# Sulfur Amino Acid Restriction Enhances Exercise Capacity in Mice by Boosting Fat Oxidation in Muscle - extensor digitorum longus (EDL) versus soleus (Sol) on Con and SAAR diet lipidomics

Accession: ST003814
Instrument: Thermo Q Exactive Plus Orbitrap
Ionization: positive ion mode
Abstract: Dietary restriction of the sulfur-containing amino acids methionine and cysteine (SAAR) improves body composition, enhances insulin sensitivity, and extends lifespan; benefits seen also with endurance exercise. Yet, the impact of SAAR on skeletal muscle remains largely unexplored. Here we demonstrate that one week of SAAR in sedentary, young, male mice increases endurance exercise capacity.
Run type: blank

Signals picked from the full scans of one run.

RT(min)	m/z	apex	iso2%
19.71	710.023	7.3e4	-
19.71	490.301	6.7e4	-
19.71	743.722	6.7e4	-
19.71	768.782	6.5e4	-
19.71	590.390	6.0e4	-
19.73	575.576	9.3e4	-
19.73	667.690	8.4e4	-
19.73	664.643	7.6e4	-
19.73	396.228	7.6e4	-
19.73	288.065	6.6e4	-
19.73	488.395	6.5e4	-
19.73	558.326	5.9e4	-
19.75	592.602	1.9e5	-
19.75	289.292	7.5e4	-
19.75	551.503	6.5e4	-
19.78	866.817	1.8e5	-
19.78	916.831	1.3e5	-
19.78	977.857	1.1e5	-
19.80	881.835	1.2e5	-
19.80	752.073	9.8e4	-
19.80	630.617	9.2e4	-
19.80	283.282	8.9e4	-
19.80	523.472	8.8e4	-
19.80	440.357	7.6e4	-
19.80	432.258	7.5e4	-
19.82	562.357	7.7e4	-
19.82	536.164	6.6e4	-
19.82	594.600	6.5e4	-
19.85	284.294	7.0e4	-
19.87	272.185	8.6e4	-
19.87	400.320	7.4e4	-
19.87	790.588	6.5e4	-
19.89	490.227	8.8e4	-
19.89	552.483	6.5e4	-
19.92	614.274	8.5e4	-
19.92	480.185	8.3e4	-
19.92	266.255	7.5e4	-
19.92	392.227	7.5e4	-
19.94	299.163	8.2e4	-
19.94	534.363	8.2e4	-
19.94	386.380	7.6e4	-
19.94	736.766	7.5e4	-
19.94	322.318	6.6e4	-
19.94	522.363	6.3e4	-
19.96	880.832	1.8e5	-
19.96	589.947	9.1e4	-
19.96	546.363	8.7e4	-
19.96	548.379	7.3e4	-
19.96	537.487	6.9e4	-
19.96	441.153	6.7e4	-
19.96	280.263	6.4e4	-
19.99	918.847	2.0e5	-
19.99	580.602	1.5e5	-
19.99	563.575	1.3e5	-
19.99	930.847	1.3e5	-
19.99	860.665	6.9e4	-
20.01	964.737	1.6e5	-
20.01	721.741	1.1e5	-
20.01	290.081	7.9e4	-
20.01	722.504	7.4e4	-
20.01	550.217	6.7e4	-
20.01	727.390	6.7e4	-
20.03	589.591	2.0e5	-
20.03	886.785	1.0e5	-
20.03	860.744	8.9e4	-
20.03	284.330	6.9e4	-
20.03	413.231	6.5e4	-
20.06	944.863	1.0e5	-
20.06	462.265	7.3e4	-
20.06	600.467	6.9e4	-
20.08	632.633	1.1e5	-
20.08	488.321	8.2e4	-
20.08	796.130	6.3e4	-
20.10	725.731	6.8e4	-
20.15	907.850	1.2e5	-
20.15	594.618	1.0e5	-
20.15	577.591	8.8e4	-
20.15	284.294	6.7e4	-
20.15	396.228	6.0e4	-
20.17	540.242	6.3e4	-
20.20	779.592	7.7e4	-
20.20	699.360	7.1e4	-
20.20	266.255	6.4e4	-
20.22	551.503	8.9e4	-
20.22	829.722	7.7e4	-
20.22	790.587	7.3e4	-
20.22	720.409	7.2e4	-
20.22	522.327	5.7e4	-
20.24	620.633	1.7e5	-
20.24	908.863	1.2e5	-
20.24	739.574	7.5e4	-
20.27	848.666	9.2e4	-
20.27	767.582	7.6e4	-
20.27	807.724	7.3e4	-
20.29	460.326	7.8e4	-
20.29	426.320	6.8e4	-
20.32	766.553	7.8e4	-
20.34	920.863	1.7e5	-
20.34	932.862	1.6e5	-
20.36	958.878	2.0e5	-
